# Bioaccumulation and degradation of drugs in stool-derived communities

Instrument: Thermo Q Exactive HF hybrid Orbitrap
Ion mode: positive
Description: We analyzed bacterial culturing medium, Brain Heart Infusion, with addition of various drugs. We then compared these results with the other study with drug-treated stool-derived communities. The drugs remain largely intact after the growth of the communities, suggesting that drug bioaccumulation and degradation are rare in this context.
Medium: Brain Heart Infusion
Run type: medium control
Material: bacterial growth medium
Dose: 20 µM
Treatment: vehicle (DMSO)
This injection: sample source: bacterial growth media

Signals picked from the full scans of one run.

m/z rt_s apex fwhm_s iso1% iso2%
401.2872 147 1.2e6 2 - -
357.1769 147 1.0e6 4 - -
157.1022 147 1.0e6 2 - -
442.2659 147 7.4e5 2 - -
795.4247 147 7.1e5 2 - -
371.1925 147 6.5e5 3 - -
112.1033 147 6.1e5 1 - -
382.2449 147 6.0e5 3 - -
473.2969 147 5.2e5 2 - -
370.1738 147 4.9e5 3 - -
314.2181 147 4.2e5 1 - -
195.1605 147 2.5e6 2 - -
553.3346 147 2.1e6 3 53 -
306.1470 147 1.3e6 3 - -
126.1027 147 9.8e5 2 - -
314.2073 147 7.8e5 2 - -
199.1077 147 5.6e5 4 - -
444.2818 147 5.1e5 2 - -
304.1504 147 3.5e5 2 - -
675.4186 147 3.5e5 2 - -
272.1970 147 3.3e5 2 - -
157.0972 148 1.5e6 2 - -
155.0815 148 1.4e6 2 - -
359.2290 148 7.2e5 3 - -
84.2664 148 4.6e5 2 - -
130.0500 148 4.5e5 3 - -
233.1128 148 3.4e5 2 - -
72.4882 148 2.5e6 2 - -
330.2025 148 2.0e6 2 - -
652.9047 148 1.6e6 2 - -
274.1761 148 1.5e6 2 - -
72.4895 148 1.4e6 2 - -
357.2131 148 1.3e6 3 - -
163.0979 148 1.1e6 2 - -
429.2708 148 1.1e6 3 - -
289.1393 148 9.7e5 3 - -
103.0869 148 9.2e5 3 - -
72.5997 148 7.1e5 2 - -
163.1022 148 7.0e5 2 - -
201.1234 148 6.1e5 2 - -
198.1237 148 5.7e5 2 - -
217.1184 148 5.6e5 3 - -
254.1137 148 5.4e5 3 - -
229.1184 148 5.3e5 2 - -
263.1716 148 5.1e5 2 - -
377.1914 148 4.9e5 2 - -
72.6010 148 4.5e5 2 - -
440.2505 148 4.3e5 2 - -
126.0551 148 4.1e5 5 - -
189.0870 148 3.8e5 1 - -
378.2023 148 3.4e6 4 25 -
472.2765 148 1.9e6 2 19 -
86.0604 148 1.6e6 3 - -
270.1561 148 1.6e6 5 - -
546.2926 148 1.5e6 3 41 -
449.2397 148 1.2e6 3 - -
470.2975 148 1.1e6 4 - -
698.4085 148 1.0e6 3 36 -
84.0812 148 9.7e5 3 - -
326.7050 148 9.7e5 2 - -
365.1921 148 9.4e5 3 - -
415.2551 148 7.3e5 3 - -
352.1868 148 6.3e5 4 - -
447.2271 148 6.0e5 3 - -
391.2081 148 5.1e5 3 - -
350.1733 148 5.1e5 3 - -
385.2080 148 4.7e5 2 - -
147.0895 148 4.6e5 2 - -
723.4401 148 4.3e5 2 - -
182.9852 148 3.8e5 3 - -
118.5973 148 3.5e5 1 - -
488.2515 148 3.4e5 3 - -
411.2602 149 4.2e6 3 20 -
659.3401 149 3.9e6 2 34 7
286.1761 149 3.3e6 3 13 -
130.0864 149 2.9e6 2 9 -
181.0971 149 2.6e6 3 11 -
245.1608 149 2.5e6 2 - -
780.3896 149 2.0e6 3 38 -
245.1245 149 1.8e6 2 - -
187.1077 149 1.7e6 2 - -
367.1500 149 1.4e6 2 - -
262.1187 149 1.3e6 2 - -
245.1498 149 1.2e6 2 - -
141.0659 149 1.1e6 2 - -
158.0812 149 7.9e5 3 - -
218.1024 149 7.6e5 3 - -
446.2608 149 7.5e5 2 - -
302.2074 149 7.2e5 3 - -
620.2729 149 7.0e5 2 46 -
176.0917 149 5.3e5 2 - -
294.1548 149 5.0e5 2 - -
226.0821 149 4.8e5 2 - -
238.1074 149 4.6e5 2 - -
226.1186 149 4.2e5 2 - -
484.2404 149 4.2e5 2 - -
397.2447 149 3.9e5 4 - -
74.9306 149 3.8e5 2 - -
524.3081 149 3.7e5 6 - -
686.3988 149 3.2e6 2 43 12
681.3221 149 1.8e6 4 32 -
328.1392 149 1.4e6 2 18 -
122.0636 149 1.0e6 2 - -
310.1740 149 9.2e5 2 - -
183.1129 149 9.1e5 2 - -
224.1758 149 8.7e5 2 - -
311.1215 149 8.3e5 1 - -
354.2001 149 7.5e5 3 - -
156.0768 149 6.9e5 2 - -
88.1125 149 6.9e5 5 - -
568.2745 149 6.5e5 1 - -
400.1842 149 5.6e5 2 - -
105.0371 149 4.7e5 2 - -
232.1196 149 4.4e5 1 - -
588.3029 149 4.1e5 3 - -
201.1367 149 4.0e5 1 - -
720.3907 149 3.8e5 2 - -
316.1502 149 3.6e5 4 - -
551.2998 150 1.9e6 2 68 -
243.1341 150 1.8e6 3 11 -
573.2818 150 1.6e6 2 49 -
222.1214 150 1.3e6 1 - -
89.0713 150 1.0e6 2 - -
181.0583 150 8.3e5 2 - -
134.1127 150 7.5e5 2 - -
555.2450 150 6.3e5 6 48 -
136.0618 150 4.0e5 21 - -
194.0224 150 3.8e5 2 - -
159.0765 150 3.8e5 2 - -
247.1031 150 1.7e6 4 - -
607.2753 150 1.3e6 2 22 -
525.2671 150 1.3e6 3 29 -
730.3619 150 1.3e6 2 - -
245.0896 150 7.4e5 2 - -
259.1031 150 6.7e5 3 - -
383.0779 150 6.0e5 4 - -
165.0135 150 5.7e5 5 - -
146.1652 150 5.2e5 3 - -
798.3501 150 4.7e5 2 - -
124.0871 151 1.3e6 4 - -
547.2490 151 1.2e6 3 28 -
315.0902 151 9.6e5 4 21 -
267.0718 151 8.0e5 2 - -
350.1212 151 7.5e5 3 - -
770.8509 151 7.2e5 3 - -
641.2695 151 6.6e5 3 77 -
703.3037 151 5.2e5 3 38 -
335.0591 151 4.9e5 2 - -
675.2630 151 4.9e5 2 - -
838.8376 151 4.4e5 3 - -
327.0903 151 4.2e5 3 - -
455.2251 151 3.5e5 2 - -
300.9884 151 3.3e5 2 - -
245.0509 151 2.9e6 2 - -
313.0383 151 1.9e6 2 - -
381.0258 151 1.5e6 2 - -
87.0441 151 1.2e6 2 - -
165.0547 151 1.2e6 2 - -
702.8637 151 1.0e6 3 - -
201.0870 151 6.6e5 2 - -
449.0132 151 5.4e5 2 - -
569.2308 151 5.2e5 3 - -
773.9368 151 5.2e5 2 - -
215.1269 151 4.5e5 3 - -
497.9946 151 4.4e5 2 - -
372.1027 151 4.1e5 2 - -
304.0591 151 3.7e5 2 - -
123.0442 151 3.5e5 2 - -
498.9014 151 3.7e6 3 - -
362.0200 151 3.6e6 2 11 -
501.9875 151 3.0e6 2 - -
185.1148 151 2.4e6 4 - -
294.0324 151 2.2e6 2 - -
236.0716 151 1.8e6 3 - -
637.9620 151 1.2e6 2 - -
136.0758 151 1.2e6 2 - -
301.1108 151 1.1e6 2 - -
170.1004 151 9.8e5 2 - -
437.0857 151 9.3e5 2 - -
430.0075 151 8.2e5 2 - -
505.0734 151 5.8e5 2 - -
369.0986 151 5.7e5 2 - -
132.0033 151 5.7e5 4 - -
573.0612 151 5.5e5 2 - -
203.0766 151 5.0e5 2 - -
236.1118 151 4.2e5 2 - -
312.0406 151 3.8e5 2 - -
163.0472 151 3.6e5 2 - -
126.1366 152 3.1e6 3 6 -
566.8889 152 2.6e6 3 - -
569.9746 152 1.5e6 2 - -
176.0658 152 1.4e6 3 - -
634.8763 152 1.4e6 3 - -
399.2353 152 8.9e5 3 - -
119.0835 152 8.0e5 3 - -
705.9495 152 7.5e5 2 - -
206.0400 152 7.2e5 2 - -
218.1516 152 6.4e5 4 - -
413.0882 152 5.0e5 2 - -
416.1397 152 4.0e5 3 - -
210.0502 152 3.5e5 2 - -
577.2267 152 3.3e5 5 - -
146.1176 152 4.1e6 4 9 -
301.0746 152 2.6e6 2 - -
519.1858 152 7.7e5 2 - -
345.1009 152 7.4e5 3 - -
263.0979 152 7.1e5 3 - -
80.1314 152 6.1e5 4 - -
394.1587 152 5.7e5 4 - -
541.1684 152 5.4e5 2 - -
381.0622 152 5.4e5 2 - -
589.1468 152 5.2e5 2 - -
434.2455 152 5.0e5 4 - -
398.1274 152 4.8e5 3 - -
449.0494 152 4.8e5 2 - -
338.1188 152 4.6e5 4 - -
274.0274 152 4.0e5 2 - -
233.0873 153 4.4e6 3 9 -
228.0218 153 2.8e6 2 - -
377.9760 153 2.3e6 2 - -
296.0093 153 2.2e6 2 - -
445.9637 153 1.6e6 2 - -
497.2042 153 1.5e6 4 - -
369.0622 153 1.4e6 2 - -
180.0743 153 1.4e6 2 - -
216.0220 153 1.2e6 2 - -
277.1135 153 1.1e6 3 - -
521.1594 153 1.1e6 3 - -
313.0746 153 9.6e5 2 - -
376.1869 153 9.6e5 6 - -
513.9512 153 9.0e5 2 - -
340.1844 153 6.7e5 4 - -
581.9383 153 5.9e5 2 - -
437.0495 153 5.5e5 2 - -
331.0854 153 5.2e5 2 - -
431.9839 153 4.8e5 2 - -
284.0094 153 4.7e5 2 - -
338.1693 153 4.4e5 4 - -
402.1240 153 4.4e5 3 - -
304.1243 153 4.1e5 2 - -
351.9968 153 4.1e5 2 - -
446.1976 153 3.8e5 3 - -
528.3032 153 3.6e5 3 - -
297.0819 153 3.3e5 2 - -
387.1616 153 3.3e5 2 - -
148.0345 153 3.3e6 2 - -
499.1775 153 1.7e6 3 - -
275.0612 153 5.6e5 2 - -
363.9967 153 5.2e5 2 - -
384.1123 153 4.0e5 6 - -
265.0592 153 3.8e5 2 - -
300.1918 153 3.3e5 3 - -
475.2222 153 2.4e6 4 28 -
279.1339 153 1.4e6 4 - -
225.0345 153 1.2e6 2 - -
491.2501 153 8.2e5 3 - -
296.1583 153 8.1e5 4 - -
186.0873 153 7.8e5 4 - -
271.0399 153 6.7e5 3 - -
153.0659 153 6.0e5 4 - -
80.0499 153 4.7e5 4 - -
318.1483 153 4.4e5 3 - -
299.0591 153 4.1e5 2 - -
424.2171 153 3.9e5 4 - -
440.1274 153 3.6e5 2 - -
163.1097 153 3.5e5 2 - -
184.0944 154 3.3e6 3 9 -
247.0802 154 2.3e6 4 - -
325.0383 154 2.1e6 2 - -
311.0589 154 1.6e6 2 - -
167.0815 154 1.6e6 3 - -
255.1316 154 1.3e6 6 - -
393.0256 154 8.7e5 2 - -
523.2003 154 7.6e5 2 - -
380.1427 154 7.6e5 3 - -
552.2157 154 7.1e5 2 - -
372.1763 154 6.7e5 3 - -
330.1402 154 6.5e5 4 - -
215.0403 154 6.1e5 2 - -
173.0921 154 5.8e5 4 - -
289.0772 154 5.0e5 2 - -
382.1953 154 5.0e5 4 - -
324.0594 154 4.9e5 2 - -
375.1873 154 4.6e5 2 - -
461.0131 154 4.2e5 2 - -
187.1133 154 4.0e5 2 - -
79.0217 154 3.8e6 6 - -
354.0771 154 3.2e6 2 - -
69.0340 154 3.2e6 4 - -
205.0683 154 2.4e6 2 - -
227.1027 154 2.3e6 3 - -
101.0600 154 2.2e6 3 - -
221.0955 154 2.2e6 4 - -
303.0563 154 2.0e6 2 - -
199.1077 154 1.8e6 3 - -
272.1605 154 1.6e6 4 - -
84.0812 154 1.6e6 4 - -
358.1610 154 1.5e6 3 - -
530.2334 154 1.4e6 3 - -
626.2793 154 1.3e6 3 40 -
360.2130 154 1.3e6 3 - -
514.2869 154 1.2e6 3 - -
501.2190 154 1.2e6 3 22 -
571.2722 154 1.1e6 2 - -
138.0525 154 1.1e6 2 - -
445.1928 154 1.0e6 3 - -
231.0975 154 9.7e5 3 - -
316.1867 154 9.3e5 7 - -
249.0846 154 9.1e5 4 - -
274.1761 154 8.8e5 4 - -
126.0220 154 8.0e5 2 - -
418.1456 154 7.9e5 2 - -
318.2022 154 7.4e5 4 - -
243.0774 154 7.4e5 3 - -
593.2539 154 7.3e5 3 - -
68.0500 154 6.5e5 4 - -
328.1503 154 6.1e5 2 - -
143.1179 154 5.9e5 3 - -
536.2692 154 5.1e5 3 - -
374.2284 154 4.7e5 2 - -
116.4220 154 4.7e5 2 - -
389.2398 154 4.6e5 2 - -
546.2589 154 3.4e5 3 - -
288.1067 155 3.7e6 2 - -
433.2421 155 2.4e6 4 - -
371.2289 155 2.4e6 3 20 -
316.1367 155 2.2e6 4 13 -
100.0760 155 1.9e6 4 - -
628.3297 155 1.2e6 2 - -
209.0921 155 1.0e6 4 - -
277.0898 155 9.9e5 2 - -
553.3343 155 9.2e5 3 - -
499.2202 155 7.7e5 2 - -
477.2374 155 7.7e5 2 - -
650.3106 155 7.1e5 2 - -
402.2347 155 7.0e5 6 - -
518.2456 155 6.1e5 2 - -
429.1979 155 5.2e5 2 - -
244.0793 155 5.0e5 2 - -
264.1078 155 4.9e5 3 - -
383.2289 155 4.8e5 3 - -
344.1452 155 4.6e5 3 - -
467.1750 155 4.6e5 4 - -
597.2894 155 3.9e5 2 - -
141.0658 155 3.4e5 3 - -
225.0982 155 4.3e6 2 11 -
312.1531 155 3.0e6 2 - -
229.1183 155 2.1e6 2 - -
282.1424 155 1.8e6 4 - -
365.1799 155 1.5e6 2 - -
327.1162 155 1.4e6 2 - -
379.1952 155 1.0e6 2 - -
395.2631 155 9.0e5 1 - -
381.2109 155 8.7e5 2 - -
510.2323 155 7.8e5 2 - -
275.1005 155 6.4e5 2 - -
405.2123 155 6.3e5 2 - -
339.1648 155 6.1e5 5 - -
326.1692 155 6.0e5 6 - -
356.1795 155 5.4e5 4 - -
244.0928 155 5.0e5 3 - -
462.2331 155 4.9e5 2 - -
367.1956 155 4.3e5 4 - -
575.3166 155 4.3e5 3 - -
358.1972 155 4.1e5 5 - -
348.1593 155 3.5e5 3 - -
253.1184 155 4.4e6 2 13 -
706.3742 155 3.8e6 2 34 -
329.1818 155 2.6e6 5 16 -
295.1288 155 2.5e6 2 - -
281.0743 155 2.4e6 2 - -
354.1644 155 1.7e6 2 - -
236.9981 155 1.5e6 2 - -
325.1484 155 1.5e6 2 - -
276.1442 155 1.5e6 2 - -
378.1271 155 1.5e6 2 - -
607.3068 155 1.4e6 2 - -
128.0707 155 1.2e6 4 - -
557.8184 155 1.2e6 2 67 -
330.1297 155 1.2e6 2 - -
326.1821 155 1.2e6 2 - -
334.1973 155 1.1e6 5 - -
342.1638 155 1.1e6 3 - -
359.2289 155 1.1e6 3 - -
472.2047 155 9.7e5 2 - -
368.1800 155 9.0e5 2 - -
198.0972 155 8.4e5 2 - -
281.1132 155 7.8e5 2 - -
421.2556 155 7.5e5 2 - -
561.2856 155 7.4e5 2 - -
463.2168 155 7.1e5 2 - -
329.2182 155 6.9e5 2 - -
417.2343 155 6.8e5 9 - -
132.0769 155 6.8e5 2 - -
280.1292 155 6.2e5 2 - -
324.1550 155 5.7e5 4 - -
647.3871 155 4.9e5 2 - -
347.1563 155 4.4e5 2 - -
224.0917 155 3.8e5 2 - -
305.1344 155 3.7e5 3 - -
